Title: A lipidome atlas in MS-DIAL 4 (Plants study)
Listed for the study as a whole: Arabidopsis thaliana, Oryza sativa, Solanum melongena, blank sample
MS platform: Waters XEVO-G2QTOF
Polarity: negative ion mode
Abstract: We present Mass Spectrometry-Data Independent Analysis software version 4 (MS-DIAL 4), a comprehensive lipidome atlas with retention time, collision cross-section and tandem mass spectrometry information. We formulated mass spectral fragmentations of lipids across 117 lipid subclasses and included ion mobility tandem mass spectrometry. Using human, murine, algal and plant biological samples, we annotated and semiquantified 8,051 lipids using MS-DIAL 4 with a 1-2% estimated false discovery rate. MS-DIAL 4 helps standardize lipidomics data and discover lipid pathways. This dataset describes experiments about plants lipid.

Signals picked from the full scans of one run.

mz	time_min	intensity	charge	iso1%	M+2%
249.985	13.45	2.5e2	-	-	-
221.842	13.47	4.1e2	-	-	-
320.718	13.47	3.9e2	-	-	-
257.816	13.47	3.1e2	-	-	-
100.932	13.48	4.4e2	-	-	-
178.976	13.48	3.9e2	-	-	-
132.865	13.48	3.0e2	-	-	-
206.974	13.48	6.4e2	-	-	-
298.999	13.49	4.1e2	-	-	-
134.033	13.49	3.5e2	-	-	-
146.937	13.49	4.5e2	-	-	-
123.055	13.49	3.7e2	-	-	-
110.038	13.50	3.3e2	-	-	-
303.940	13.50	2.7e2	-	-	-
189.861	13.51	3.5e2	-	-	-
257.819	13.51	3.5e2	-	-	-
182.923	13.51	2.6e2	-	-	-
161.852	13.51	2.6e2	-	-	-
148.052	13.51	2.6e2	-	-	-
187.860	13.51	7.0e2	-	-	-
255.823	13.51	3.0e2	-	-	-
134.865	13.52	3.3e2	-	-	-
261.894	13.52	3.0e2	-	-	-
221.842	13.53	5.8e2	-	-	-
146.942	13.53	4.2e2	-	-	-
322.715	13.53	3.8e2	-	-	-
313.055	13.53	2.5e2	-	-	-
162.839	13.54	5.4e2	-	-	-
141.868	13.54	3.4e2	-	-	-
313.973	13.54	2.5e2	-	-	-
228.961	13.55	3.4e2	-	-	-
299.004	13.55	4.5e2	-	-	-
158.974	13.55	3.8e2	-	-	-
215.869	13.55	3.4e2	-	-	-
180.922	13.55	3.3e2	-	-	-
341.052	13.56	4.2e2	-	-	-
210.949	13.56	4.1e2	-	-	-
144.879	13.56	3.1e2	-	-	-
174.956	13.56	3.7e2	-	-	-
124.050	13.56	3.6e2	-	-	-
178.977	13.57	6.5e2	-	-	-
221.845	13.58	5.3e2	-	-	-
180.920	13.58	4.0e2	-	-	-
257.815	13.58	2.9e2	-	-	-
146.936	13.58	4.9e2	-	-	-
144.883	13.58	3.6e2	-	-	-
189.861	13.58	3.2e2	-	-	-
299.003	13.59	4.2e2	-	-	-
255.821	13.59	3.5e2	-	-	-
205.838	13.59	2.8e2	-	-	-
142.882	13.60	3.1e2	-	-	-
320.715	13.60	2.7e2	-	-	-
256.958	13.60	6.9e2	-	-	-
110.037	13.60	3.0e2	-	-	-
146.940	13.61	3.6e2	-	-	-
263.891	13.61	2.5e2	-	-	-
106.039	13.61	3.8e2	-	-	-
221.842	13.61	3.7e2	-	-	-
255.827	13.61	3.6e2	-	-	-
219.849	13.62	7.2e2	-	-	-
189.859	13.62	3.0e2	-	-	-
205.844	13.62	2.9e2	-	-	-
134.036	13.62	2.8e2	-	-	-
180.923	13.62	2.8e2	-	-	-
141.870	13.62	2.7e2	-	-	-
174.956	13.62	3.2e2	-	-	-
320.709	13.63	4.0e2	-	-	-
341.050	13.64	4.1e2	-	-	-
123.057	13.64	2.9e2	-	-	-
122.033	13.66	3.0e2	-	-	-
231.930	13.66	2.6e2	-	-	-
207.835	13.67	2.6e2	-	-	-
150.067	13.67	2.6e2	-	-	-
134.040	13.67	2.5e2	-	-	-
160.843	13.67	6.2e2	-	-	-
125.872	13.67	3.8e2	-	-	-
158.975	13.67	2.8e2	-	-	-
320.716	13.68	4.2e2	-	-	-
257.818	13.68	3.8e2	-	-	-
190.929	13.68	2.9e2	-	-	-
303.940	13.69	2.6e2	-	-	-
144.881	13.69	3.8e2	-	-	-
164.834	13.69	3.1e2	-	-	-
313.055	13.69	2.5e2	-	-	-
146.966	13.70	3.3e2	-	-	-
158.978	13.70	3.4e2	-	-	-
214.879	13.70	3.8e2	-	-	-
125.875	13.70	2.6e2	-	-	-
189.858	13.71	4.2e2	-	-	-
132.868	13.71	3.6e2	-	-	-
148.048	13.71	3.3e2	-	-	-
249.978	13.71	3.1e2	-	-	-
134.867	13.71	2.7e2	-	-	-
123.056	13.71	3.4e2	-	-	-
174.952	13.71	2.9e2	-	-	-
134.035	13.71	2.8e2	-	-	-
229.870	13.71	2.8e2	-	-	-
224.899	13.72	2.7e2	-	-	-
341.050	13.72	5.4e2	-	-	-
207.835	13.72	3.0e2	-	-	-
